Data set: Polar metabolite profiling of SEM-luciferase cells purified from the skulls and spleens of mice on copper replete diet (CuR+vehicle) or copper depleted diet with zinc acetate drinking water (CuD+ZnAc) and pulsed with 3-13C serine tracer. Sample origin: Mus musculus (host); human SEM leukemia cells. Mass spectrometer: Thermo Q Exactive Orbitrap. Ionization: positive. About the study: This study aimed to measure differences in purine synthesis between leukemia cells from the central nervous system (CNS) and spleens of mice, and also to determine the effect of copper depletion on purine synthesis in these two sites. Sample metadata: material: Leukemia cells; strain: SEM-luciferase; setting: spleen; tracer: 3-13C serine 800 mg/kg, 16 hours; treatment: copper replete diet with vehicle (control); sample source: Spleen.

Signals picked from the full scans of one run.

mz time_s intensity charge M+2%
102.054 463 9.2e6 - -
74.096 463 5.8e6 - -
74.060 463 4.9e6 - -
98.984 463 3.6e6 - -
707.042 463 2.1e6 - -
157.079 463 1.9e6 - -
258.102 464 4.7e9 1 1
120.065 464 6.2e7 1 -
316.149 464 1.1e7 1 -
110.071 464 3.7e6 - -
71.073 464 2.2e6 - -
442.033 464 1.8e6 - -
166.062 464 1.7e6 - -
125.075 465 2.0e6 - -
258.125 467 5.3e6 - -
90.055 468 6.4e7 - -
258.091 468 2.0e7 - -
336.073 468 9.1e6 - -
487.169 468 2.5e6 - -
469.168 468 1.9e6 - -
104.106 469 1.3e8 - -
258.211 469 4.7e6 - -
270.140 470 2.2e6 - -
230.091 471 1.8e7 1 -
280.082 471 1.6e7 1 -
257.995 471 2.7e6 - -
186.105 471 2.4e6 - -
284.097 472 4.1e6 - -
612.137 472 2.1e6 1 -
90.055 475 8.9e7 1 -
156.076 477 2.3e7 - -
355.051 477 8.8e6 - -
204.042 477 2.3e6 - -
665.130 477 1.9e6 1 -
104.103 478 3.1e6 - -
165.087 479 4.0e6 - -
605.138 479 2.0e6 - -
695.099 482 2.7e6 1 -
348.054 483 1.3e8 1 4
370.033 483 5.9e6 1 -
167.153 484 3.4e6 - -
136.061 485 6.5e6 1 -
169.057 485 1.7e6 - -
104.106 486 7.8e8 1 -
458.074 486 3.3e6 1 -
215.068 486 2.6e6 - -
598.065 486 2.3e6 1 -
105.110 487 4.9e7 1 -
84.044 487 1.3e7 - -
583.081 487 2.7e6 1 -
723.080 487 2.2e6 1 -
664.081 488 4.4e7 1 10
131.053 488 1.2e7 - -
148.003 488 7.1e6 - -
104.103 488 5.5e6 - -
789.099 488 5.1e6 1 16
914.117 488 3.9e6 1 26
708.098 488 3.4e6 1 14
522.087 488 2.6e6 - -
104.135 488 2.2e6 - -
833.115 488 1.8e6 1 24
123.055 490 1.5e7 1 -
273.010 490 2.1e6 - -
167.048 491 1.1e7 1 7
751.063 491 8.1e6 1 28
398.011 491 6.6e6 1 -
552.049 491 5.5e6 - -
645.064 491 4.6e6 2 -
127.021 491 3.8e6 - -
518.059 491 3.8e6 1 83
707.572 491 3.0e6 2 -
770.081 491 2.6e6 2 -
126.021 492 5.0e8 1 4
251.030 492 9.1e7 1 9
501.036 492 3.9e7 1 16
626.046 492 2.1e7 1 25
376.032 492 2.1e7 1 15
523.014 492 5.4e6 - -
582.556 492 5.2e6 2 -
235.088 492 4.9e6 1 -
876.080 492 3.6e6 1 34
148.073 492 3.5e6 - -
147.069 492 3.0e6 - -
147.081 492 2.3e6 - -
832.589 492 2.2e6 1 -
104.107 493 6.2e8 - -
773.045 493 5.6e6 1 32
108.011 493 5.2e6 - -
143.048 493 4.3e6 - -
127.018 493 2.0e6 - -
126.025 494 3.5e6 - -
130.053 494 1.9e6 - -
147.076 495 4.4e8 1 1
84.044 495 1.7e7 - -
131.053 495 1.4e7 1 -
104.110 495 5.0e6 - -
101.071 496 5.3e6 - -
126.017 496 3.2e6 - -
126.018 496 2.5e6 - -
130.044 496 1.9e6 - -
147.070 498 2.7e6 - -
368.063 498 2.4e6 1 -
133.060 499 1.1e7 - -
194.065 499 2.6e6 - -
144.982 500 2.0e6 - -
473.090 502 9.3e6 - -
141.018 502 2.0e6 - -
104.103 504 4.0e6 - -
177.039 506 1.0e7 1 -
361.040 506 2.1e6 - -
217.079 506 2.1e6 - -
333.072 507 1.8e8 1 4
87.055 507 6.1e6 - -
104.111 507 1.7e6 - -
84.044 508 9.9e6 - -
133.060 509 8.3e7 1 1
134.044 509 5.1e6 - -
116.034 509 4.9e6 - -
102.127 509 4.5e6 1 -
537.007 509 2.8e6 1 15
88.039 509 2.2e6 - -
290.077 509 2.2e6 - -
105.110 510 3.3e7 - -
326.094 510 3.6e6 1 -
293.088 511 1.1e8 1 2
346.004 512 5.1e6 - -
160.060 512 3.3e6 - -
84.044 515 4.6e7 1 -
507.044 515 2.8e7 1 4
315.068 515 2.3e7 1 2
355.051 515 4.3e6 1 -
491.069 515 3.4e6 1 -
252.101 515 2.3e6 - -
148.050 515 1.9e6 - -
148.011 515 1.8e6 - -
171.076 516 9.5e6 - -
456.033 516 9.4e6 1 -
440.056 516 3.6e6 1 16
118.061 516 2.9e6 - -
493.044 516 1.9e6 1 -
148.060 517 1.3e9 1 1
130.049 517 2.6e8 1 1
478.068 517 4.4e7 1 -
102.054 517 4.4e7 1 -
331.031 517 1.9e7 1 2
149.057 517 4.8e6 - -
663.089 517 3.6e6 - -
645.071 517 3.4e6 - -
154.073 517 3.1e6 - -
131.033 517 2.9e6 - -
372.052 517 2.4e6 - -
500.049 517 2.0e6 - -
661.047 518 3.7e6 1 -
148.052 519 3.1e6 - -
148.012 519 2.4e6 - -
148.069 519 1.7e6 - -
315.055 520 4.1e7 1 13
462.094 520 2.0e7 1 14
514.077 520 1.3e7 1 -
76.039 520 1.1e7 - -
148.065 520 6.4e6 - -
149.065 522 2.0e6 - -
498.103 523 1.2e7 1 17
206.053 523 1.1e7 1 -
516.119 523 3.3e6 - -
185.070 523 3.0e6 - -
126.102 523 2.6e6 - -
184.083 523 2.6e6 - -
546.066 524 3.9e6 1 -
184.139 524 1.8e6 - -
134.044 525 4.6e6 - -
530.089 525 4.5e6 1 19
184.072 526 9.4e8 1 1
367.120 526 4.9e7 1 2
399.107 526 1.3e7 1 -
262.043 526 6.1e6 - -
124.999 526 4.8e6 - -
421.088 527 1.9e6 - -
216.060 528 8.4e7 1 1
431.093 528 7.0e6 1 -
184.064 528 6.3e6 - -
387.120 528 3.9e6 1 -
548.108 528 2.6e6 1 -
184.088 528 1.8e6 - -
184.005 528 1.7e6 - -
106.049 530 9.5e6 1 -
88.039 530 8.6e6 - -
198.052 530 7.2e6 - -
238.040 530 7.0e6 1 -
116.034 530 3.0e6 - -
116.070 531 4.3e6 - -
162.075 532 2.7e7 1 -
118.086 532 8.7e6 - -
399.122 533 2.5e7 1 4
88.039 533 1.3e7 1 -
720.092 533 9.6e6 1 15
144.065 533 8.8e6 1 -
116.034 533 4.9e6 1 -
690.100 533 2.9e6 1 -
74.023 533 2.6e6 - -
